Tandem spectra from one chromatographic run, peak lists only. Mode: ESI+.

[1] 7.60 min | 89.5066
up to 10%: 51.211 58.852 87.262 | over 40%: 55.935 56.965 72.937

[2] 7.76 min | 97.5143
up to 10%: 90.948 | 10 to 40%: 55.935 72.937 | over 40%: 56.965

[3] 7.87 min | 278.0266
up to 10%: 73.991 77.090 91.922 236.072 255.011 273.023 | over 40%: 56.965 231.995 250.006

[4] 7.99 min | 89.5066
up to 10%: 52.966 | 10 to 40%: 55.935 72.937 | over 40%: 56.965

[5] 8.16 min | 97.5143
up to 10%: 56.050 90.948 91.921 91.927 | 10 to 40%: 55.935 72.937 | over 40%: 56.965

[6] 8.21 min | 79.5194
up to 10%: 53.220 57.080 63.998 74.300 | 10 to 40%: 53.003 | over 40%: 56.965

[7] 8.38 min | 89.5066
up to 10%: 57.935 | over 40%: 55.935 56.965 72.937

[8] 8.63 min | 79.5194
up to 10%: 53.542 55.018 60.756 63.998 72.959 | 10 to 40%: 53.003 | over 40%: 56.965

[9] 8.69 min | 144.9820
up to 10%: 55.018 55.029 57.070 60.045 71.952 78.997 81.993 99.081 102.970 120.981 | 10 to 40%: 56.965 84.960 88.076 91.925 | over 40%: 62.929 97.008 121.966 122.019

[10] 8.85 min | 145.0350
up to 10%: 53.003 60.045 60.940 71.049 78.997 88.076 91.922 91.927 99.092 102.970 103.956 | 10 to 40%: 56.965 84.960 121.966 | over 40%: 62.929 97.008 122.019

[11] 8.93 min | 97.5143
up to 10%: 90.948 | 10 to 40%: 55.935 72.937 | over 40%: 56.965

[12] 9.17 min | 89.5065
up to 10%: 57.935 | over 40%: 55.935 56.965 72.937

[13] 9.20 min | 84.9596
up to 10%: 53.003 55.038 | 10 to 40%: 71.952 84.960 | over 40%: 56.965

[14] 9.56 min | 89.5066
up to 10%: 56.055 | over 40%: 55.935 56.965 72.937

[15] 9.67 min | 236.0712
up to 10%: 55.935 73.991 236.073 | 10 to 40%: 231.995 | over 40%: 56.965

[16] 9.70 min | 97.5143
up to 10%: 90.948 | 10 to 40%: 55.935 72.937 | over 40%: 56.965

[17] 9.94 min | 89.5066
up to 10%: 57.935 | over 40%: 55.935 56.965 72.937

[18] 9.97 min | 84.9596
up to 10%: 53.003 69.954 | 10 to 40%: 71.952 84.960 | over 40%: 56.965

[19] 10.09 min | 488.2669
up to 10%: 87.963 138.157 367.657 | over 40%: 56.965 488.269

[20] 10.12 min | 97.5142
up to 10%: 90.948 | 10 to 40%: 55.935 72.937 | over 40%: 56.965

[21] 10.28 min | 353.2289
up to 10%: 52.007 91.923 127.089 327.233 | 10 to 40%: 56.050 184.074 | over 40%: 353.229

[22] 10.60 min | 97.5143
up to 10%: 90.948 91.923 | 10 to 40%: 55.935 72.937 | over 40%: 56.965

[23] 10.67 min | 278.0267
up to 10%: 73.991 195.974 255.012 273.020 | 10 to 40%: 231.995 236.071 | over 40%: 56.965 250.005

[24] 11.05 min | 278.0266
up to 10%: 51.023 57.070 73.991 74.975 92.002 92.986 149.023 187.028 213.984 232.998 237.075 251.008 273.023 | 10 to 40%: 236.071 255.011 | over 40%: 56.965 231.995 250.005

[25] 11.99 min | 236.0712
up to 10%: 50.933 55.935 90.001 196.168 | 10 to 40%: 73.991 231.995 | over 40%: 56.965

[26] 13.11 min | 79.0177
up to 10%: 50.016 53.039 55.018 56.112 56.177 61.011 68.332 69.343 | 10 to 40%: 56.965 63.998 79.021 | over 40%: 53.003

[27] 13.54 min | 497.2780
up to 10%: 68.091 71.073 86.096 151.057 184.074 294.743 | 10 to 40%: 104.107 441.221 | over 40%: 497.278

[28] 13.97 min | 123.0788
up to 10%: 76.025 88.023 | 10 to 40%: 79.018 | over 40%: 56.965

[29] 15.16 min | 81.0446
10 to 40%: 53.003 53.998 81.045 | over 40%: 54.034 56.965

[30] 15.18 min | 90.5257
up to 10%: 50.015 53.003 72.081 87.942 | 10 to 40%: 56.965 59.930 65.039 72.937 | over 40%: 55.935 57.935

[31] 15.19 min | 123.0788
up to 10%: 50.015 51.023 53.039 66.934 79.018 79.054 83.056 83.060 83.974 88.023 95.049 115.087 123.079 | 10 to 40%: 56.965 | over 40%: 82.053

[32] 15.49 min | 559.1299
up to 10%: 54.915 65.038 480.545 483.295 534.934 552.551 | 10 to 40%: 91.924 | over 40%: 559.131

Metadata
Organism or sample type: Homo sapiens
Instrument: Q Exactive
Clinical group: first episode psychosis
Material: plasma
Project: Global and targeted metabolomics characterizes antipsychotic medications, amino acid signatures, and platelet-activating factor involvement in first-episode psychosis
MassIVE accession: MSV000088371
